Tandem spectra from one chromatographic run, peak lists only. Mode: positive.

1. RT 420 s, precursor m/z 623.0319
strong (>30%): 477.9857 540.0039 558.0137 623.0314
medium (5-30%): 289.9322 331.9444 351.9520 353.9473 393.9647 413.9716 415.9662 455.9826 457.9796 475.9899 478.9862 541.0051
weak (<5%): 311.9387 373.9572

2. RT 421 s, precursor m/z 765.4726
strong (>30%): 449.2618 765.4721
medium (5-30%): 339.1863 450.2635
weak (<5%): 301.2039 340.1862 365.2018 451.2684 681.4153 682.4171 747.4608 748.4641

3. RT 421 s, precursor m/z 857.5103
strong (>30%): 527.2947 528.3000 797.4656
medium (5-30%): 104.0808 184.0555 353.1990 467.2702 482.3546 509.2847 529.3095 530.3159 668.6075 669.6127 798.4746 799.4815 855.4662
weak (<5%): 839.5115 840.5082

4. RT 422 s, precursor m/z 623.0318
strong (>30%): 477.9860 540.0040 623.0316
medium (5-30%): 289.9333 331.9447 351.9522 393.9640 413.9716 415.9674 455.9836 457.9820 475.9901 541.0076 558.0145
weak (<5%): 291.9281 353.9488 373.9582 559.0185

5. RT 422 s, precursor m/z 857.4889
strong (>30%): 857.4913
medium (5-30%): 527.2964 528.3007 797.4713 855.4712
weak (<5%): 104.0806 353.2056 467.2750 482.3550 509.2785 529.3027 668.6080 669.6132 798.4717 799.4695 839.5083 840.5115 854.5135

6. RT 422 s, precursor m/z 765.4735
strong (>30%): 449.2611 765.4714
medium (5-30%): 339.1854 450.2670
weak (<5%): 184.0516 301.2051 329.2009 340.1880 365.2015 451.2645 465.2556 467.2729 681.4175 682.4164 747.4559 748.4656

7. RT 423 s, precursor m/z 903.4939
strong (>30%): 104.0801 184.0570 518.2789 538.5110 587.5401 843.5042 844.5068 845.5019 887.5938 901.5052
medium (5-30%): 121.0775 311.2473 517.2774 528.3104 639.3981 889.5117 890.5075 901.4466

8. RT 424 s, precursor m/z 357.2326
strong (>30%): 357.2308
medium (5-30%): 133.0802 197.1150 299.1857 354.3648 355.1813
weak (<5%): 107.0598 109.0734 120.0356 141.0485 143.0611 181.0317 183.0983 199.1316 206.9621 297.1407

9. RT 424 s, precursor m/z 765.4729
strong (>30%): 765.4728
medium (5-30%): 339.1841 449.2623 450.2678 747.4653
weak (<5%): 184.0547 301.2024 340.1894 365.2000 431.2522 451.2720 465.2571 467.2759 570.4851 588.5028 681.4126 727.4199 748.4665

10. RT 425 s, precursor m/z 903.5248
strong (>30%): 903.5223
medium (5-30%): 104.0802 184.0547 538.5208 843.4824 886.5911 887.6162 900.6387 901.5149
weak (<5%): 325.2072 361.2664 423.2192 510.3868 539.5486 587.5447 588.5498 669.4161 845.4975

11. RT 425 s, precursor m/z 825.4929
strong (>30%): 823.4800 825.4944
medium (5-30%): 467.2724 507.2690 508.2721 509.2841 510.2910 765.4715 766.4745
weak (<5%): 339.1850

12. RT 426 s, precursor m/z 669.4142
strong (>30%): 353.1993 669.4131
medium (5-30%): 339.1853 340.1855 354.2055 367.1828
weak (<5%): 341.1973 355.1721 355.2107 625.4207 651.4003 653.3808 667.4029

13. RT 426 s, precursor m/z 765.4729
strong (>30%): 449.2625 765.4717
medium (5-30%): 339.1831 450.2675 451.2684 747.4647
weak (<5%): 147.0975 181.1419 301.2027 340.1894 365.2090 367.1864 373.2068 435.1697 437.1972 452.2781 465.2541 467.2659

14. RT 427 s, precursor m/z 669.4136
strong (>30%): 353.2006 669.4135
medium (5-30%): 339.1836 340.1891 353.2562 354.2047
weak (<5%): 341.1942 352.1919 355.1774 355.2159 367.1817 625.4186 667.3852

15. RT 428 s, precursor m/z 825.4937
strong (>30%): 823.4761 825.4909
medium (5-30%): 184.0558 507.2700 508.2695 763.4556 765.4715 766.4732
weak (<5%): 339.1879 499.2419 527.2928

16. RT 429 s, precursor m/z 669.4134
strong (>30%): 353.2003 669.4141
medium (5-30%): 339.1829 340.1884 341.1988 354.2062 355.1777 355.2174 667.3947
weak (<5%): 151.0520 184.0557 338.1807 351.1853 367.1790 383.1764 622.0342 625.4226 651.4109

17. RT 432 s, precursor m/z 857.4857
strong (>30%): 857.4852
medium (5-30%): 797.4643
weak (<5%): 489.2225 527.2941 528.3041 529.3065 798.4675 799.4705 855.4953

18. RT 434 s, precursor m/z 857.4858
strong (>30%): 857.4856
medium (5-30%): 528.3043 797.4653
weak (<5%): 391.2400 489.2185 525.2827 527.2951 529.3090 798.4689 799.4694 855.4769

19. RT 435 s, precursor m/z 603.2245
strong (>30%): 498.2024 499.2090 500.2110 527.2051 528.2082 603.2230
medium (5-30%): 482.2057 483.2021 488.2176 497.1949 501.2199 516.2108 520.2084 526.1966 529.2145 530.1845 544.2060 545.2124

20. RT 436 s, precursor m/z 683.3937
strong (>30%): 367.1804 683.3925
medium (5-30%): 339.1833 353.1653 368.1834
weak (<5%): 325.2067 340.1924 353.2069 369.1918 621.3975 623.4113 624.4166 639.4067 667.4187

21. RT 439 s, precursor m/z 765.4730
strong (>30%): 449.2617 765.4717
medium (5-30%): 339.1841 450.2675 747.4604
weak (<5%): 257.1750 301.2032 365.2001 367.1817 381.1966 431.2545 432.2535 451.2733 681.4149 682.4141 725.4046 748.4636 749.4642

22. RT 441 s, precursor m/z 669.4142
strong (>30%): 353.2012 669.4147
medium (5-30%): 339.1839 340.1863 352.1925 354.2049
weak (<5%): 341.1953 355.1880 355.2163 625.4243 651.3956 667.4037

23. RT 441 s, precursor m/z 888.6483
strong (>30%): 104.0810 510.3891 888.6487
medium (5-30%): 184.0533 397.2350 482.3556 483.3665 511.3936 520.5057 870.6396 871.6411
weak (<5%): 368.0340 433.3101 502.4965 521.5110 522.5179 544.3145 590.3514

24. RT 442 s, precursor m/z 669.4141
strong (>30%): 669.4133
medium (5-30%): 339.1870 353.2008 354.2077 667.3976
weak (<5%): 338.1793 340.1897 341.2003 355.1829 367.1804 499.3723 625.4241 651.4001 652.4033

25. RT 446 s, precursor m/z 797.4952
strong (>30%): 184.0552 467.2721 468.2774
medium (5-30%): 194.1106 319.2170 353.2012 465.2571 466.2646 499.3533 500.3582 501.2203 502.2246 795.4415 795.4917
weak (<5%): 185.0576 262.1727 262.9101 449.2569

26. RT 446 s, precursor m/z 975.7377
strong (>30%): 499.3567 500.3643
medium (5-30%): 333.2318 334.2341 497.3405 501.3645 655.4009 971.6062 972.6140 973.5461 973.6163
weak (<5%): 184.0573

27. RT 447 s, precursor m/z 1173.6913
strong (>30%): 857.4850 1173.6923
medium (5-30%): 858.4886 859.4910
weak (<5%): 697.4082

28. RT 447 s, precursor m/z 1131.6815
strong (>30%): 487.2455 1131.6780
medium (5-30%): 135.0950 259.1561 417.2016 488.2477 505.2577 506.2631 761.4785
weak (<5%): 147.0957 217.1799 269.2143 543.2699 735.4639 763.4213 815.4750 1019.6477 1037.6539

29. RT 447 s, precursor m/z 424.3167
strong (>30%): 424.3167
medium (5-30%): 136.0511 360.3156
weak (<5%): 109.0236 150.0687 153.0385 154.0642 178.1023 206.1339 220.1532 234.1694 290.2353 318.2709 346.2977 361.3204 409.2955 422.3092

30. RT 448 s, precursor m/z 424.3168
strong (>30%): 424.3163
medium (5-30%): 136.0512 150.0666 360.3153
weak (<5%): 109.0262 137.0566 178.1012 179.1062 206.1377 220.1526 248.1862 276.2191 290.2343 346.2991 358.2987 361.3178 409.2928 422.2994

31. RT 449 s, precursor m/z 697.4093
strong (>30%): 353.2006 367.1805 697.4083
medium (5-30%): 354.2047 368.1830

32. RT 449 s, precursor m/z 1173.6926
strong (>30%): 697.4106 857.4853 1173.6937
medium (5-30%): 499.3571 698.4087 858.4903
weak (<5%): 226.9382 353.2007 497.2656 498.3561 500.3643 589.2506 699.4130 859.5028 1171.6790

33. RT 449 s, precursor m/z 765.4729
strong (>30%): 449.2593 765.4736
medium (5-30%): 339.1853 353.1976 367.1794 450.2662 451.2714 697.4109 698.4155
weak (<5%): 184.0531 340.1862 368.1836 411.2109 424.3159 699.4045 763.4616

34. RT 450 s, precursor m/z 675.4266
strong (>30%): 179.0881 625.3891 643.4012
medium (5-30%): 151.0912 161.0756 203.1265 218.1505 299.1897 311.1884 361.2072 385.2315 389.2051 407.2161 597.3967 607.3752 626.3913 644.4017 675.4267

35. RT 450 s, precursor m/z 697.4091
strong (>30%): 353.2007 367.1804 697.4093
medium (5-30%): 354.2050 368.1838
weak (<5%): 369.1896

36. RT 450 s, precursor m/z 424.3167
strong (>30%): 424.3156
medium (5-30%): 147.0939 150.0685 211.1333 343.1851 360.3183 361.1973 361.3190 362.2003 379.2050 422.2975
weak (<5%): 135.0984 178.1007 184.0578 206.1389 220.1509 221.1555 344.1873

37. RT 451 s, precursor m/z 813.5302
strong (>30%): 527.2967 813.5309
medium (5-30%): 349.2042 467.2737 528.2996
weak (<5%): 529.3065 753.5156 810.4819 811.5031

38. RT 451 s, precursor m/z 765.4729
strong (>30%): 449.2610 765.4738
medium (5-30%): 339.1858 450.2640
weak (<5%): 184.0561 301.2040 340.1886 451.2705 763.4589

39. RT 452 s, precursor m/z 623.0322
strong (>30%): 540.0043 623.0316
medium (5-30%): 289.9316 331.9449 351.9514 393.9644 413.9714 415.9664 455.9830 457.9783 475.9904 477.9857 541.0079 558.0149
weak (<5%): 290.9167 353.9474 373.9581 478.9838

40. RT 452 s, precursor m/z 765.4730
strong (>30%): 449.2625 765.4720
medium (5-30%): 339.1843 450.2664
weak (<5%): 340.1864 451.2699 607.4305

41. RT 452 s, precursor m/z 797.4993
strong (>30%): 184.0556 465.2574 467.2730 795.4805 797.4950
medium (5-30%): 173.1174 185.0579 349.2060 353.2024 466.2580 468.2735 503.2327 794.6622
weak (<5%): 333.2316 393.2020 469.2750 635.4698 669.4213

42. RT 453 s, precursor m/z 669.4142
strong (>30%): 353.2017 354.2077 669.4136
medium (5-30%): 219.0833 338.1762 339.1835 340.1893 355.1822 355.2116 367.1801 667.3973
weak (<5%): 189.0740 271.1570 295.1947 361.1972 622.0368 625.4185

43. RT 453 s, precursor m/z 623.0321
strong (>30%): 477.9849 540.0043 623.0321
medium (5-30%): 289.9310 331.9453 351.9516 393.9639 413.9706 415.9680 455.9840 457.9801 475.9900 541.0080 558.0146
weak (<5%): 287.9353 291.9288 329.9487 478.9843

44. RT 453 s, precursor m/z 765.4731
strong (>30%): 449.2607 765.4723
medium (5-30%): 339.1845 450.2672
weak (<5%): 184.0546 301.2018 340.1934 452.2723 763.4763

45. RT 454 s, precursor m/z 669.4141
strong (>30%): 353.2012 669.4128
medium (5-30%): 339.1843 340.1907 354.2054 355.1817
weak (<5%): 622.0296 651.4082

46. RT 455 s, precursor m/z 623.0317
strong (>30%): 540.0044 623.0318
medium (5-30%): 331.9451 351.9518 393.9636 413.9703 415.9672 455.9841 475.9899 477.9855 541.0063 558.0153
weak (<5%): 269.9239 289.9324 478.9843

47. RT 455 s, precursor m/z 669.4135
strong (>30%): 353.1996 669.4128
medium (5-30%): 339.1834 340.1881 354.2058 355.1815 625.4167
weak (<5%): 205.0659 356.1841 357.2001 607.4164 651.3997 652.4070 667.3891

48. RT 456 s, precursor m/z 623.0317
strong (>30%): 477.9851 540.0041 623.0319
medium (5-30%): 289.9313 331.9447 351.9512 393.9649 413.9727 415.9669 455.9835 475.9907 541.0077 558.0164
weak (<5%): 269.9244 373.9570 457.9781 478.9820

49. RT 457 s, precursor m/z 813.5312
strong (>30%): 527.2968 813.5314
medium (5-30%): 184.0542 467.2725 528.3028 529.2983 810.4883 811.5085
weak (<5%): 530.3008 753.5096

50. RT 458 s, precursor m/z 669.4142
strong (>30%): 339.1853 353.2005 669.4125
medium (5-30%): 340.1856 354.2047 355.2077

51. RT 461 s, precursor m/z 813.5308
strong (>30%): 527.2963 813.5307
medium (5-30%): 528.2992
weak (<5%): 467.2744 529.3034

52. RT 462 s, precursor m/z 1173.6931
strong (>30%): 1173.6936
medium (5-30%): 587.2277 857.4899 858.4828 1171.6815
weak (<5%): 371.1715 409.2145 575.7557 588.2314 589.2346 590.2396 642.4272 797.4850 807.4641 843.4914 859.4995 1113.6656 1170.6704

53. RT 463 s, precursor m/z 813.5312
strong (>30%): 527.2957 813.5306
medium (5-30%): 528.2994
weak (<5%): 467.2736 529.3033

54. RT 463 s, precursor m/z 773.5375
strong (>30%): 184.0549
medium (5-30%): 107.0619 121.0779 133.0801 135.0941 147.0956 159.0967 161.1111 175.0564 175.1293 185.0607 201.0734 201.1465 421.2667 473.3004 678.4966 770.4977 771.5052

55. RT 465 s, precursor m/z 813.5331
strong (>30%): 527.2958 528.3001 813.5295
medium (5-30%): 467.2762 509.2849 529.2980 810.4878 811.4973
weak (<5%): 795.5203

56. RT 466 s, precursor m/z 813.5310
strong (>30%): 527.2962 528.3011 813.5315
medium (5-30%): 184.0545 467.2770 509.2848 529.3023 795.5163 811.5063
weak (<5%): 449.2293

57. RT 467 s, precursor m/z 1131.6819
strong (>30%): 1131.6801
medium (5-30%): 487.2488 815.4754
weak (<5%): 139.0895 259.1514 273.2052 355.1812 371.1717 449.2365 488.2427 506.2627 764.4124 932.6011 1001.6349 1020.6317 1056.6676 1129.6913 1129.7567

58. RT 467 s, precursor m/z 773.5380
strong (>30%): 184.0552
medium (5-30%): 109.0758 121.0771 135.0933 159.1002 161.1114 163.1299 175.1289 185.0598 217.1803 389.2405 390.2465 473.3011 486.2883 677.4903 678.5012
weak (<5%): 107.0607 201.1446

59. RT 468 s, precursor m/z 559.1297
strong (>30%): 559.1301
weak (<5%): 119.0602 197.0574 223.0449 225.0429 285.0000 286.9997 299.0491 301.0490 333.1644 353.1564 356.0584 357.0557 469.2665 497.3599 556.3495 557.3651 557.4139

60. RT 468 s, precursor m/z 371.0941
strong (>30%): 266.9872 284.9991 299.0513
medium (5-30%): 73.0168 119.0608 167.0333 225.0293 267.9840 268.9680 270.9629 281.0357 283.0210 286.0009 286.9966 300.0424 303.0092 355.0654 369.1896

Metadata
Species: Sarcophyton glaucum
MS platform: maXis
Extract: dichloromethane-methanol (1:1)
Genotype: clade F
Latitude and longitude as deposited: 7.18 N, 134.36 E
Material: soft coral tissue, dried
Method: C18 reverse phase, ESI positive, maXis
Title: Sarcophyton coral samples from Palau
